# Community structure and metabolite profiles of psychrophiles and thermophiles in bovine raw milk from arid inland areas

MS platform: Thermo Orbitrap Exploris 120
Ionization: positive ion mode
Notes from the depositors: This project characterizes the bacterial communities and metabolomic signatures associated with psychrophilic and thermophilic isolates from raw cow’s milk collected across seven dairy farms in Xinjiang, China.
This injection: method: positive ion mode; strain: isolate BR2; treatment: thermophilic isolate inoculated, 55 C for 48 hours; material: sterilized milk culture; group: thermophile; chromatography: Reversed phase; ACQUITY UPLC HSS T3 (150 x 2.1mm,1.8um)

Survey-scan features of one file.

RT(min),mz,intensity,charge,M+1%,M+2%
5.30,210.1859,4.2e5,-,-,-
5.30,847.7022,1.2e5,-,-,-
5.30,213.1468,1.0e5,-,-,-
5.30,562.2027,8.7e4,-,-,-
5.30,167.0133,4.9e4,-,-,-
5.31,256.2645,4.2e5,1,17,-
5.31,244.2277,6.1e4,-,-,-
5.31,111.9687,5.3e4,-,-,-
5.31,108.0231,6.6e4,-,-,-
5.31,694.4513,6.2e4,-,-,-
5.31,117.9598,5.4e4,-,-,-
5.31,110.0604,4.6e4,-,-,-
5.32,100.5129,8.4e4,-,-,-
5.32,110.0087,9.3e4,-,-,-
5.32,279.2321,9.1e4,-,-,-
5.32,180.0386,7.9e4,-,-,-
5.33,109.0226,2.4e5,-,-,-
5.33,113.0349,8.1e4,-,-,-
5.33,144.0659,7.4e4,-,-,-
5.33,405.3702,6.7e4,-,-,-
5.33,165.9834,6.0e4,-,-,-
5.33,583.5593,2.8e5,1,40,-
5.33,130.0502,2.7e5,-,-,-
5.33,605.5421,1.5e5,-,-,-
5.33,167.1071,1.5e5,-,-,-
5.33,351.2707,1.4e5,-,-,-
5.33,270.2802,1.4e5,-,-,-
5.33,193.1223,1.2e5,-,-,-
5.33,222.1132,1.1e5,-,-,-
5.33,100.0139,8.6e4,-,-,-
5.34,353.2308,1.1e5,-,-,-
5.34,273.1853,9.0e4,-,-,-
5.34,291.1965,3.8e5,1,17,-
5.34,323.4934,1.8e5,-,-,-
5.34,207.1750,1.4e5,-,-,-
5.35,354.2989,4.3e5,1,22,-
5.35,258.2800,4.0e5,-,-,-
5.35,311.2229,2.2e5,-,-,-
5.35,350.9368,1.5e5,-,-,-
5.35,309.2067,9.8e4,-,-,-
5.35,101.5090,9.6e4,-,-,-
5.35,183.1747,7.0e4,-,-,-
5.35,229.1806,3.7e5,1,19,-
5.35,313.2382,2.9e5,-,-,-
5.35,293.2121,2.3e5,1,29,-
5.35,182.5882,1.2e5,-,-,-
5.35,112.5199,1.1e5,-,-,-
5.35,158.1544,1.0e5,-,-,-
5.35,323.7444,8.8e4,-,-,-
5.35,162.0751,6.9e4,-,-,-
5.35,151.1485,6.8e4,-,-,-
5.35,130.5336,5.0e4,-,-,-
5.36,302.3059,5.7e4,-,-,-
5.36,155.1070,5.1e4,-,-,-
5.36,102.0552,5.0e4,-,-,-
5.36,496.3413,2.8e5,-,-,-
5.36,260.0043,2.3e5,-,-,-
5.36,295.2275,1.9e5,-,-,-
5.36,301.0310,1.1e5,-,-,-
5.36,384.2756,1.1e5,3,90,-
5.36,200.1470,1.1e5,-,-,-
5.36,335.0854,1.0e5,-,-,-
5.36,184.0873,8.6e4,-,-,-
5.36,351.2153,8.0e4,-,-,-
5.36,471.4528,6.4e4,-,-,-
5.37,135.0808,2.2e5,-,-,-
5.37,195.9940,1.9e5,-,-,-
5.37,109.1014,1.3e5,-,-,-
5.37,115.9644,1.1e5,-,-,-
5.37,277.2170,9.9e4,-,-,-
5.37,267.7854,8.0e4,-,-,-
5.37,225.1321,7.7e4,-,-,-
5.37,245.1756,6.0e4,-,-,-
5.37,119.0859,5.7e4,-,-,-
5.37,376.3433,5.4e4,-,-,-
5.37,847.5006,1.9e5,-,-,-
5.37,273.2545,1.7e5,1,17,-
5.37,266.1525,1.3e5,-,-,-
5.37,415.1725,1.2e5,-,-,-
5.37,469.1804,9.9e4,-,-,-
5.37,387.3231,8.9e4,-,-,-
5.37,339.3744,8.4e4,-,-,-
5.37,154.9674,6.8e4,-,-,-
5.37,223.1700,5.8e4,-,-,-
5.37,180.9903,5.2e4,-,-,-
5.38,323.2426,1.6e5,-,-,-
5.38,107.0494,1.1e5,-,-,-
5.38,369.6000,8.5e4,3,101,-
5.38,227.1263,8.1e4,-,-,-
5.38,477.3673,6.3e4,-,-,-
5.38,268.1892,1.2e5,-,-,-
5.38,321.9204,6.8e4,-,-,-
5.39,291.2174,6.4e4,-,-,-
5.39,313.1996,5.7e4,-,-,-
5.39,525.9016,4.7e4,-,-,-
5.40,302.2699,3.6e5,1,23,-
5.40,362.3277,1.8e5,1,22,-
5.40,272.2592,2.6e5,1,16,-
5.40,321.5859,1.1e5,-,-,-
5.40,528.2656,5.5e4,-,-,-
5.41,503.8884,3.9e5,2,66,-
5.41,254.2122,2.1e5,-,-,-
5.41,272.2229,1.7e5,-,-,-
5.41,248.1441,4.8e4,-,-,-
5.41,347.1845,4.7e4,-,-,-
5.41,195.1021,1.1e5,-,-,-
5.41,424.1229,5.0e4,-,-,-
5.42,268.2643,2.2e5,1,18,-
5.42,240.1966,1.2e5,-,-,-
5.42,331.1900,4.9e4,-,-,-
5.42,165.0915,4.8e4,-,-,-
5.42,262.1786,2.1e5,1,20,-
5.42,192.1389,1.9e5,-,-,-
5.43,562.0438,1.4e5,1,29,32
5.43,584.0260,6.4e4,-,-,-
5.43,364.2681,3.8e5,1,27,-
5.43,272.2957,2.5e5,-,-,-
5.43,390.3590,5.2e4,-,-,-
5.44,346.3327,2.0e5,1,24,-
5.44,170.1544,5.4e4,-,-,-
5.44,130.9668,5.0e4,-,-,-
5.45,330.3014,3.6e5,1,22,-
5.46,576.2181,8.3e4,1,26,-
5.46,244.1915,6.5e4,-,-,-
5.47,554.2362,1.6e5,1,30,-
5.47,214.2536,1.4e5,1,18,-
5.47,298.2750,5.9e4,-,-,-
5.47,207.1386,1.3e5,-,-,-
5.47,181.1229,9.0e4,-,-,-
5.47,269.2119,6.1e4,-,-,-
5.48,118.0866,4.3e5,-,-,-
5.48,225.0613,6.4e4,-,-,-
5.48,224.0634,7.0e4,-,-,-
5.49,327.1425,3.9e5,1,15,-
5.49,305.1604,2.6e5,1,16,-
5.49,334.2385,9.9e4,-,-,-
5.49,259.1547,7.9e4,-,-,-
5.49,185.0814,7.6e4,-,-,-
5.49,175.1122,6.9e4,-,-,-
5.50,275.2014,2.4e5,1,21,-
5.50,401.2971,8.6e4,2,52,-
5.50,424.3225,5.8e4,-,-,-
5.50,140.0685,2.1e5,-,-,-
5.51,270.2800,6.2e4,-,-,-
5.51,391.2106,1.8e5,1,23,-
5.51,321.1470,1.2e5,-,-,-
5.51,386.2549,4.8e4,-,-,-
5.52,255.1599,7.6e4,-,-,-
5.52,344.3170,5.2e4,-,-,-
5.52,402.3226,2.2e5,1,28,-
5.52,286.3114,2.1e5,1,25,-
5.52,216.1001,4.6e4,-,-,-
5.52,362.3277,5.6e4,-,-,-
5.52,221.1543,5.1e4,-,-,-
5.53,302.2701,4.7e5,1,22,-
5.53,346.3327,4.5e5,1,22,-
5.53,368.3146,8.2e4,-,-,-
5.53,359.2416,8.1e4,-,-,-
5.53,179.1071,7.5e4,-,-,-
5.53,665.2683,6.2e4,-,-,-
5.54,261.1945,6.6e4,-,-,-
5.54,102.0916,5.4e4,-,-,-
5.54,327.1063,1.1e5,-,-,-
5.54,847.9010,9.6e4,-,-,-
5.54,228.2693,8.1e4,-,-,-
5.54,453.3700,5.4e4,-,-,-
5.55,390.3592,1.1e5,1,24,-
5.55,601.5180,4.7e4,-,-,-
5.55,374.2721,1.3e5,3,61,-
5.55,193.1229,5.1e4,-,-,-
5.56,338.3040,1.1e5,-,-,-
5.56,407.3332,5.2e4,-,-,-
5.56,293.2121,4.4e5,1,18,-
5.56,118.0866,4.4e5,-,-,-
5.56,562.0439,2.1e5,1,31,28
5.56,141.9837,1.2e5,-,-,-
5.56,584.0259,9.1e4,-,-,-
5.56,262.2537,9.0e4,-,-,-
5.57,132.5315,8.0e4,-,-,-
5.57,307.1904,7.0e4,-,-,-
5.57,225.1492,2.5e5,1,22,-
5.57,238.1081,8.0e4,-,-,-
5.57,430.6541,6.4e4,-,-,-
5.58,483.1966,1.0e5,-,-,-
5.58,403.2942,7.5e4,-,-,-
5.58,271.2276,6.0e4,-,-,-
5.58,425.2161,5.3e4,-,-,-
5.58,118.0865,4.3e5,-,-,-
5.58,316.2975,2.0e5,-,-,-
5.58,207.0182,1.2e5,-,-,-
5.58,847.3001,1.0e5,-,-,-
5.58,429.2240,8.7e4,-,-,-
5.58,847.1000,7.3e4,-,-,-
5.58,289.1803,6.2e4,-,-,-
5.58,384.1301,5.6e4,-,-,-
5.59,433.1830,4.0e5,1,21,-
5.59,384.3120,1.2e5,-,-,-
5.59,316.2893,1.2e5,-,-,-
5.59,214.2536,9.6e4,-,-,-
5.59,293.2331,6.4e4,-,-,-
